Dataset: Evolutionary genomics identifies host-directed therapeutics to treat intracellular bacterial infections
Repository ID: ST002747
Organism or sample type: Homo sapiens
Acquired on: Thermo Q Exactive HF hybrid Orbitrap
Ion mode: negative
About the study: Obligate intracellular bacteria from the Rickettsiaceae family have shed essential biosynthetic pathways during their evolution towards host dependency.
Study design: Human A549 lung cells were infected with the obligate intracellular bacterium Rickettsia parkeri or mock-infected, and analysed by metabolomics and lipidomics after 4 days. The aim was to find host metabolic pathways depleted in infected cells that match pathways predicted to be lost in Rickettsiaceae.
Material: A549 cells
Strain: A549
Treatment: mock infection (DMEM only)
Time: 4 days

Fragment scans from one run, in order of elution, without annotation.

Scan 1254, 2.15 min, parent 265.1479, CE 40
265.148	100
96.959	90
117.844	5
56.919	5
245.069	5
54.977	5
229.785	5
62.004	4
56.047	4

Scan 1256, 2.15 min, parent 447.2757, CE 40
301.778	100
351.701	86
53.798	70
50.463	67
69.114	62
105.090	61

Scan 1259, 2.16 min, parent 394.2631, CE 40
61.987	100
301.810	48
301.772	35
367.665	25
388.957	23
90.983	20
94.909	20

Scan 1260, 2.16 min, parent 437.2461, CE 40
301.787	100
59.013	57
236.844	52
261.929	50
76.920	46
69.008	45
93.119	43

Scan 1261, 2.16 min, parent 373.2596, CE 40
301.788	100
141.016	90
259.762	61
210.940	59

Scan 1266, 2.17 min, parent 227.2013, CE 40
227.201	100
93.043	3
95.933	3

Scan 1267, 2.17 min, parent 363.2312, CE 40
301.808	100
283.266	74
279.093	57
59.012	53
139.836	50
94.882	44

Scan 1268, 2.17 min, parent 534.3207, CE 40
115.039	100
301.798	61
59.012	30
503.935	24
250.261	22
441.392	21

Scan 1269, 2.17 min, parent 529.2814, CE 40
301.781	100
195.044	78
58.684	76
66.515	74
299.958	70
96.746	68
56.766	65
66.531	65

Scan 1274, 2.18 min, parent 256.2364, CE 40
256.236	100
184.041	6
88.012	6
193.331	5
50.438	5
69.320	5

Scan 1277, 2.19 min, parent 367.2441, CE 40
301.795	100
202.987	66
77.035	36
328.264	31

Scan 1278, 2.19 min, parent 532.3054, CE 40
307.265	100
175.560	28
69.811	27
61.393	26
86.330	26
58.706	24
116.602	23
57.037	22
67.403	22
55.354	22
75.319	21

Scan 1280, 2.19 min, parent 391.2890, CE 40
59.013	100
301.771	2

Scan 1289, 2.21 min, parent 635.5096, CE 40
303.233	100
301.775	33
348.668	30
301.808	29
179.056	25
76.018	24
409.478	23
121.898	22
82.903	22

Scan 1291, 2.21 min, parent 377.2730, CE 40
301.772	100
301.806	74
343.265	56
146.039	52
116.984	43
61.088	42

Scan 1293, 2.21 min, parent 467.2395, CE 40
59.013	100
303.234	85
385.238	76
301.803	65
141.016	60
102.953	46
225.019	38
56.088	37

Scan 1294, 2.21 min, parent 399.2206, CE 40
303.234	100
301.795	83
219.613	62
266.962	58
64.239	52
65.432	52
110.574	50
68.234	50
66.863	46

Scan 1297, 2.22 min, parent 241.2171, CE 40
241.217	100
154.947	4

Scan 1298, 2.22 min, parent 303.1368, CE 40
259.243	100
59.013	79
205.195	29
285.223	9
262.780	8
168.939	8
64.013	8

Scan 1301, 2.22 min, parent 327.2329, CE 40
327.235	100
301.802	60
283.243	57

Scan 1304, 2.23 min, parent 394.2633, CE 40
61.987	100
301.800	46
104.893	20
303.288	20
50.915	18

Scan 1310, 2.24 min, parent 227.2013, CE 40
227.201	100
82.939	3
163.769	3
180.536	3
59.333	3
146.705	3
136.908	3
75.619	3

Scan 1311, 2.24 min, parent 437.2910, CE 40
59.013	100
301.820	26
283.263	26
301.781	26
238.006	24
59.010	22
145.938	21

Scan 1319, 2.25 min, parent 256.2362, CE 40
256.236	100
179.204	5
190.068	5
53.100	5

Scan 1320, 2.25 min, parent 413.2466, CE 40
301.784	100
59.013	88
107.620	59

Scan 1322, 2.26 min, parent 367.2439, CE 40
202.988	100
101.926	85
70.011	77
58.083	75

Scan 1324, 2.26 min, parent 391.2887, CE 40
59.013	100
301.802	5

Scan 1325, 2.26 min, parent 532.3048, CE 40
307.265	100
78.958	67
301.782	41
301.818	36
336.293	30
279.813	28

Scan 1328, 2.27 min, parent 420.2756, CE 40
301.783	100
224.807	61
165.805	59
236.980	58
263.187	56
128.944	55

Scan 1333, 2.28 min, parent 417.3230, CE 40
59.013	100
301.798	40
354.379	25
93.239	20

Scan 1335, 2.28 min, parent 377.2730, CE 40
301.781	100
301.816	65
88.552	57
64.836	52
176.212	51
95.844	49
97.390	47
86.513	45
84.154	44

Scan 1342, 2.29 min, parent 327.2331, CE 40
301.787	100
237.022	55
189.046	55
53.038	54
327.232	53
86.027	49

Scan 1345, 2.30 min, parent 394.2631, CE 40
61.987	100
301.793	41
112.023	26
290.057	25
132.159	22
187.939	20

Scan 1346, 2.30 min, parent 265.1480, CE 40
96.959	100
265.148	98
79.956	5
165.821	5
240.242	5
83.873	5

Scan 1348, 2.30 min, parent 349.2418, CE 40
96.959	100
349.243	98
301.792	14
72.941	10

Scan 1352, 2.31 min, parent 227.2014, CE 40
227.201	100
118.068	4
139.533	4
183.447	4
50.646	4
138.397	4
113.289	4
69.051	4
75.810	4
59.738	4
139.521	4

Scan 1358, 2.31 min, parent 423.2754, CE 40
301.784	100
402.102	56
51.185	56
54.747	53
406.068	49
69.501	46

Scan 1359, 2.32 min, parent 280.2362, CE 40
280.236	100
53.917	8
62.019	7
58.914	7

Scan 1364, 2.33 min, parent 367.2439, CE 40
301.796	100
202.987	48
226.102	43

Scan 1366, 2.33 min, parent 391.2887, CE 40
59.013	100
301.785	4

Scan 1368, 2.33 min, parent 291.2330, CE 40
291.233	100
59.013	22
219.030	9
121.851	8
80.047	7

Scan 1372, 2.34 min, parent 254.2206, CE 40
254.221	100
59.902	7
76.981	7
121.968	6
89.099	6

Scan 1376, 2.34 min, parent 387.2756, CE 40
59.013	100
301.784	61
239.251	23
127.926	22
141.017	21
146.925	20

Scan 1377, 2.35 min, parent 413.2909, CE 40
59.012	100
301.789	23
337.448	18
107.465	17
129.088	16
176.452	15
98.281	14

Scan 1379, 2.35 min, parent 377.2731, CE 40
301.774	100
301.810	79
291.237	77
328.091	73

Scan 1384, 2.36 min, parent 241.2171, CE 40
241.217	100
154.947	3

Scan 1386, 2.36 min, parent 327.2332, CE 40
301.786	100
327.235	79
283.246	66
324.329	55
133.053	47
54.949	46
150.013	45

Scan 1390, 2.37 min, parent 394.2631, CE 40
61.987	100
301.802	29
89.936	26
73.018	19

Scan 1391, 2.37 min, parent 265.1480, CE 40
96.959	100
265.148	94
53.212	6
50.378	5

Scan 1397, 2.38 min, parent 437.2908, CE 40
59.013	100
301.794	24
189.944	15
62.925	14

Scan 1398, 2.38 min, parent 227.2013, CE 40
227.201	100
90.046	5
61.286	5
150.325	5
92.674	4
115.494	4
57.034	4
83.461	4

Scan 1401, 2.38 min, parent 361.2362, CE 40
279.233	100
361.235	29
301.784	24
153.112	13

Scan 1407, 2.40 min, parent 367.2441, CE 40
301.802	100
59.013	51
112.290	45
79.127	43

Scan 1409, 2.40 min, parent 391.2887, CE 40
59.013	100
301.779	3

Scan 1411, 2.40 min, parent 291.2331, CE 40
291.233	100
59.013	21
108.532	8
143.663	8
86.209	7

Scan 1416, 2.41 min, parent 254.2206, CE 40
254.221	100
223.532	10
88.987	10
81.836	8
107.168	8

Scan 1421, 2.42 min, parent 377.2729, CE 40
301.779	100
272.692	96
192.318	95
183.758	93
187.550	93
168.967	93
311.431	89
93.324	88
196.600	88
100.049	88
61.607	87
66.233	86
60.435	82
73.747	77

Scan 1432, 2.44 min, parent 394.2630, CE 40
61.987	100
301.803	33
107.454	21
59.013	21
155.623	20

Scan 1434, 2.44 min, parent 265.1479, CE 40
96.959	100
265.148	94
99.024	7
119.115	5

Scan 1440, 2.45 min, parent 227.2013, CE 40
227.201	100
90.178	5
169.527	5
100.594	5
116.214	5
51.682	5
108.688	4
130.310	4
134.907	4
61.987	4
